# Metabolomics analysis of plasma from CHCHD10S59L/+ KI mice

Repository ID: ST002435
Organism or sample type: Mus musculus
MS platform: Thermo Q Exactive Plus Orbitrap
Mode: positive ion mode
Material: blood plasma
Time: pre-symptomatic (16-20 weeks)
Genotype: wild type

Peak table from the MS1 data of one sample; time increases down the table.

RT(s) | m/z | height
86 | 227.176 | 9.7e5
86 | 193.144 | 8.1e5
86 | 250.217 | 7.5e5
86 | 400.154 | 4.8e5
86 | 117.092 | 3.4e5
86 | 154.991 | 2.8e5
86 | 207.102 | 2.7e5
86 | 238.144 | 2.4e5
86 | 277.181 | 9.0e5
86 | 349.190 | 6.4e5
86 | 369.287 | 4.7e5
86 | 293.223 | 3.7e5
86 | 211.114 | 3.3e5
86 | 72.082 | 3.0e5
86 | 244.119 | 2.9e5
86 | 377.185 | 2.8e5
86 | 397.271 | 9.2e5
86 | 241.192 | 5.2e5
86 | 260.173 | 2.5e5
87 | 238.063 | 1.2e6
87 | 207.077 | 5.4e5
87 | 240.061 | 5.1e5
87 | 237.170 | 4.7e5
87 | 213.169 | 4.2e5
87 | 203.176 | 2.7e5
87 | 226.160 | 2.6e5
87 | 74.061 | 8.8e5
87 | 370.280 | 3.4e5
87 | 67.055 | 1.5e6
87 | 145.106 | 3.4e5
87 | 283.130 | 2.6e5
87 | 268.213 | 2.5e5
88 | 186.113 | 1.7e6
88 | 233.186 | 1.2e6
88 | 168.102 | 1.0e6
88 | 126.092 | 2.5e5
88 | 120.102 | 3.6e5
88 | 188.071 | 2.8e5
88 | 189.066 | 2.7e5
88 | 151.076 | 1.0e6
88 | 155.082 | 2.7e5
88 | 169.086 | 3.9e5
88 | 98.105 | 2.8e5
89 | 130.025 | 3.9e5
89 | 181.989 | 2.4e5
89 | 126.100 | 1.0e6
89 | 315.192 | 8.8e5
89 | 247.108 | 7.5e5
89 | 147.052 | 3.9e5
89 | 104.046 | 3.4e5
89 | 310.202 | 9.1e5
89 | 362.214 | 3.7e5
89 | 315.127 | 3.6e5
89 | 161.071 | 2.5e5
89 | 299.234 | 1.4e6
89 | 365.185 | 3.4e5
89 | 143.959 | 2.6e5
90 | 268.155 | 2.6e5
90 | 281.223 | 2.5e5
90 | 253.087 | 1.7e6
90 | 81.034 | 5.7e5
90 | 83.050 | 3.8e5
90 | 123.044 | 2.6e5
90 | 326.216 | 6.2e5
90 | 150.092 | 3.9e5
90 | 329.006 | 2.4e5
90 | 180.066 | 1.9e6
90 | 67.055 | 9.2e5
90 | 292.191 | 7.4e5
90 | 470.177 | 5.4e5
90 | 97.029 | 5.2e5
90 | 275.165 | 4.0e5
90 | 201.066 | 3.4e5
90 | 269.061 | 3.1e5
90 | 637.470 | 3.0e5
91 | 111.045 | 1.0e6
91 | 140.083 | 4.3e5
91 | 325.403 | 3.8e5
91 | 216.082 | 3.2e5
91 | 570.459 | 2.8e5
91 | 137.060 | 3.7e5
91 | 373.290 | 3.6e5
91 | 186.103 | 3.6e5
91 | 215.091 | 3.5e5
91 | 261.186 | 2.8e5
92 | 201.103 | 5.7e5
92 | 194.081 | 3.4e5
92 | 238.100 | 3.1e5
92 | 356.264 | 3.0e5
92 | 297.145 | 2.9e5
92 | 337.249 | 6.0e5
92 | 68.043 | 3.5e5
92 | 278.159 | 3.3e5
92 | 590.428 | 3.1e5
92 | 365.243 | 6.7e5
92 | 347.125 | 3.8e5
92 | 468.381 | 3.1e5
92 | 254.058 | 2.8e5
92 | 189.128 | 2.5e5
92 | 123.100 | 4.4e5
92 | 325.094 | 4.3e5
92 | 608.449 | 3.6e5
92 | 747.048 | 3.0e5
92 | 315.228 | 2.4e5
93 | 208.097 | 3.0e5
93 | 363.265 | 2.9e5
93 | 154.991 | 2.7e5
93 | 200.973 | 2.5e5
93 | 223.989 | 7.3e5
93 | 120.081 | 5.8e5
93 | 265.253 | 3.2e5
93 | 207.139 | 3.0e5
93 | 401.343 | 3.0e5
93 | 775.568 | 2.9e5
93 | 237.088 | 5.7e5
93 | 139.123 | 5.1e5
93 | 369.239 | 3.2e5
93 | 119.090 | 2.7e5
94 | 177.047 | 1.9e6
94 | 546.311 | 1.2e6
94 | 452.167 | 5.5e5
94 | 194.118 | 8.6e5
94 | 204.058 | 7.8e5
94 | 231.013 | 5.1e5
94 | 241.159 | 3.5e5
94 | 296.242 | 3.4e5
94 | 97.029 | 3.4e5
94 | 718.028 | 3.0e5
94 | 141.070 | 2.8e5
94 | 233.191 | 2.7e5
94 | 172.097 | 6.9e5
94 | 170.073 | 3.1e5
94 | 532.295 | 2.9e5
94 | 154.087 | 2.7e5
94 | 174.059 | 2.6e5
94 | 296.223 | 2.6e5
94 | 688.505 | 4.7e5
94 | 195.077 | 4.0e5
94 | 278.212 | 3.8e5
94 | 630.463 | 3.7e5
94 | 634.454 | 3.1e5
94 | 287.165 | 2.6e5
94 | 659.984 | 2.6e5
94 | 336.229 | 2.5e5
95 | 184.986 | 6.9e5
95 | 147.085 | 5.0e5
95 | 371.255 | 4.5e5
95 | 142.078 | 4.0e5
95 | 532.331 | 3.7e5
95 | 347.195 | 2.9e5
95 | 300.237 | 2.7e5
95 | 400.292 | 2.6e5
95 | 169.114 | 2.6e5
95 | 238.144 | 2.6e5
95 | 140.996 | 2.5e5
95 | 323.197 | 2.4e5
95 | 295.239 | 1.7e6
95 | 301.213 | 1.4e6
95 | 160.097 | 1.1e6
95 | 326.217 | 8.1e5
95 | 490.819 | 6.6e5
95 | 717.526 | 4.3e5
95 | 231.175 | 3.4e5
95 | 277.200 | 3.0e5
95 | 213.160 | 2.7e5
95 | 169.111 | 2.5e5
95 | 100.076 | 1.1e6
95 | 301.177 | 1.0e6
95 | 277.167 | 5.9e5
95 | 349.177 | 4.7e5
95 | 659.483 | 3.1e5
95 | 383.265 | 2.9e5
96 | 184.097 | 1.1e6
96 | 214.098 | 9.5e5
96 | 202.108 | 7.1e5
96 | 127.051 | 6.2e5
96 | 167.071 | 5.1e5
96 | 97.029 | 4.4e5
96 | 319.200 | 4.3e5
96 | 251.103 | 4.0e5
96 | 223.155 | 3.7e5
96 | 181.989 | 2.7e5
96 | 267.207 | 2.5e5
96 | 508.829 | 2.4e5
96 | 72.045 | 1.0e6
96 | 614.485 | 2.8e5
96 | 262.181 | 2.6e5
96 | 230.151 | 2.6e5
96 | 484.193 | 2.5e5
96 | 146.981 | 3.5e5
96 | 280.191 | 3.4e5
96 | 798.083 | 2.8e5
96 | 601.441 | 2.5e5
96 | 111.056 | 6.5e5
96 | 231.199 | 5.0e5
96 | 261.124 | 4.0e5
96 | 136.076 | 2.9e5
97 | 384.287 | 7.3e5
97 | 225.113 | 5.7e5
97 | 141.984 | 3.6e5
97 | 520.376 | 3.0e5
97 | 610.450 | 2.7e5
97 | 364.230 | 2.6e5
97 | 158.154 | 7.3e5
97 | 351.227 | 6.9e5
97 | 329.235 | 4.1e5
97 | 285.218 | 2.7e5
97 | 344.263 | 6.7e5
97 | 189.091 | 3.9e5
97 | 768.560 | 3.5e5
97 | 595.774 | 2.8e5
97 | 308.186 | 2.8e5
97 | 630.132 | 2.8e5
97 | 740.040 | 2.4e5
97 | 224.129 | 1.0e6
97 | 289.101 | 3.6e5
97 | 710.518 | 2.7e5
98 | 310.222 | 7.3e5
98 | 252.079 | 6.1e5
98 | 372.287 | 1.5e6
98 | 298.221 | 1.2e6
98 | 128.107 | 1.2e6
98 | 275.132 | 4.5e5
98 | 207.102 | 4.5e5
98 | 243.143 | 4.4e5
98 | 739.540 | 3.7e5
98 | 629.797 | 3.5e5
98 | 652.978 | 3.3e5
98 | 370.271 | 2.6e5
98 | 254.077 | 2.4e5
98 | 479.369 | 1.2e6
98 | 144.983 | 5.4e5
98 | 342.276 | 5.0e5
98 | 288.196 | 4.3e5
98 | 358.271 | 4.1e5
98 | 388.318 | 3.5e5
98 | 243.171 | 3.2e5
98 | 87.045 | 2.6e5
98 | 262.120 | 2.5e5
98 | 129.091 | 8.0e5
98 | 379.222 | 6.3e5
98 | 225.069 | 4.5e5
98 | 442.263 | 3.4e5
98 | 529.334 | 3.1e5
99 | 527.851 | 3.9e5
99 | 127.112 | 2.5e5
99 | 261.116 | 1.8e6
99 | 283.202 | 6.1e5
99 | 179.044 | 4.5e5
99 | 154.095 | 3.1e5
99 | 111.081 | 1.0e6
99 | 340.213 | 7.5e5
99 | 337.213 | 6.6e5
99 | 374.303 | 5.6e5
99 | 255.171 | 4.5e5
99 | 383.255 | 4.5e5
99 | 325.240 | 4.0e5
99 | 128.951 | 4.0e5
100 | 428.248 | 8.2e5
100 | 214.181 | 7.3e5
100 | 314.216 | 4.8e5
100 | 125.016 | 4.9e5
100 | 209.139 | 3.6e5
100 | 224.084 | 1.3e6
100 | 402.298 | 7.8e5
100 | 156.139 | 7.3e5
100 | 454.365 | 6.2e5
100 | 289.181 | 5.4e5
100 | 176.107 | 3.6e5
100 | 240.160 | 3.3e5
100 | 349.249 | 3.0e5
100 | 271.170 | 2.8e5
100 | 152.107 | 1.1e6
100 | 295.203 | 9.3e5
100 | 321.218 | 8.5e5
100 | 464.350 | 8.3e5
100 | 138.128 | 6.7e5
100 | 207.058 | 5.0e5
100 | 233.186 | 4.2e5
100 | 486.297 | 3.5e5
100 | 373.234 | 3.1e5
100 | 341.208 | 2.6e5
101 | 335.197 | 1.4e6
101 | 359.255 | 1.1e6
101 | 247.108 | 9.5e5
101 | 305.223 | 8.3e5
101 | 237.160 | 5.9e5
101 | 270.218 | 5.3e5
101 | 311.198 | 5.2e5
101 | 226.081 | 5.1e5
101 | 166.123 | 5.1e5
101 | 172.957 | 4.0e5
101 | 269.187 | 3.0e5
101 | 165.091 | 9.6e5
101 | 227.212 | 8.5e5
101 | 157.076 | 7.8e5
101 | 315.229 | 7.5e5
101 | 327.163 | 7.0e5
101 | 222.113 | 5.6e5
101 | 225.160 | 5.6e5
101 | 219.077 | 4.2e5
101 | 277.076 | 3.7e5
101 | 195.123 | 3.6e5
101 | 240.124 | 3.0e5
101 | 210.186 | 2.8e5
101 | 132.045 | 1.4e6
101 | 130.066 | 1.0e6
101 | 137.046 | 5.3e5
101 | 337.140 | 3.4e5
101 | 214.108 | 2.9e5
101 | 131.930 | 2.6e5
101 | 466.365 | 2.5e5
101 | 158.060 | 1.7e6
101 | 210.113 | 1.4e6
101 | 176.038 | 4.8e5
101 | 468.380 | 3.1e5
101 | 430.227 | 2.9e5
102 | 106.087 | 1.7e6
102 | 494.360 | 6.9e5
102 | 379.215 | 5.6e5
102 | 287.161 | 4.9e5
102 | 147.081 | 4.3e5
102 | 482.360 | 3.7e5
102 | 225.087 | 3.2e5
102 | 245.077 | 2.7e5
102 | 257.095 | 5.9e5
102 | 193.086 | 3.4e5
102 | 211.097 | 3.0e5
102 | 198.113 | 2.9e5
102 | 215.140 | 2.5e5
102 | 124.053 | 5.0e5
102 | 223.145 | 4.4e5
102 | 215.176 | 4.2e5
103 | 250.094 | 4.5e5
103 | 80.050 | 3.3e5
103 | 96.045 | 2.5e5
103 | 228.124 | 1.7e6
103 | 114.056 | 7.5e5
103 | 204.124 | 7.4e5
103 | 199.144 | 2.9e5
103 | 343.224 | 7.7e5
103 | 132.066 | 5.1e5
103 | 223.027 | 2.6e5
103 | 162.055 | 1.2e6
103 | 86.061 | 1.0e6
103 | 246.134 | 1.0e6
103 | 136.062 | 3.3e5
103 | 147.092 | 2.9e5
103 | 299.161 | 2.6e5
103 | 390.195 | 2.6e5
104 | 298.098 | 1.7e6
104 | 174.113 | 5.6e5
104 | 351.193 | 4.2e5
104 | 206.118 | 3.4e5
104 | 188.074 | 1.6e6
104 | 102.056 | 6.4e5
105 | 138.092 | 5.2e5
105 | 149.108 | 3.0e5
105 | 95.050 | 2.8e5
105 | 355.224 | 1.6e6
105 | 159.052 | 2.0e6
105 | 116.046 | 1.1e6
105 | 168.102 | 6.4e5
105 | 151.006 | 5.3e5
105 | 151.076 | 5.5e5
106 | 259.108 | 1.3e6
106 | 152.071 | 2.6e5
107 | 142.087 | 7.2e5
107 | 153.041 | 4.9e5
107 | 89.060 | 3.6e5
107 | 345.174 | 2.6e5
107 | 151.097 | 1.6e6
107 | 124.113 | 4.7e5
108 | 157.086 | 1.3e6
108 | 140.107 | 2.8e5
108 | 199.181 | 3.5e5
109 | 111.092 | 4.3e5
110 | 266.114 | 7.9e5
110 | 126.055 | 2.6e5
110 | 402.232 | 1.1e6
110 | 273.145 | 6.8e5
111 | 150.128 | 5.3e5
111 | 485.291 | 6.6e5
111 | 183.077 | 4.6e5
111 | 502.318 | 3.5e5
112 | 336.054 | 1.4e6
112 | 177.044 | 1.1e6
112 | 115.051 | 9.1e5
112 | 287.045 | 5.7e5
112 | 195.077 | 4.2e5
113 | 133.061 | 5.3e5
113 | 90.056 | 4.6e5
113 | 139.050 | 1.6e6
113 | 262.101 | 3.3e5
114 | 713.070 | 1.6e6
114 | 448.052 | 1.5e6
114 | 711.072 | 1.3e6
114 | 179.041 | 1.1e6
114 | 501.055 | 1.1e6
114 | 342.045 | 9.0e5
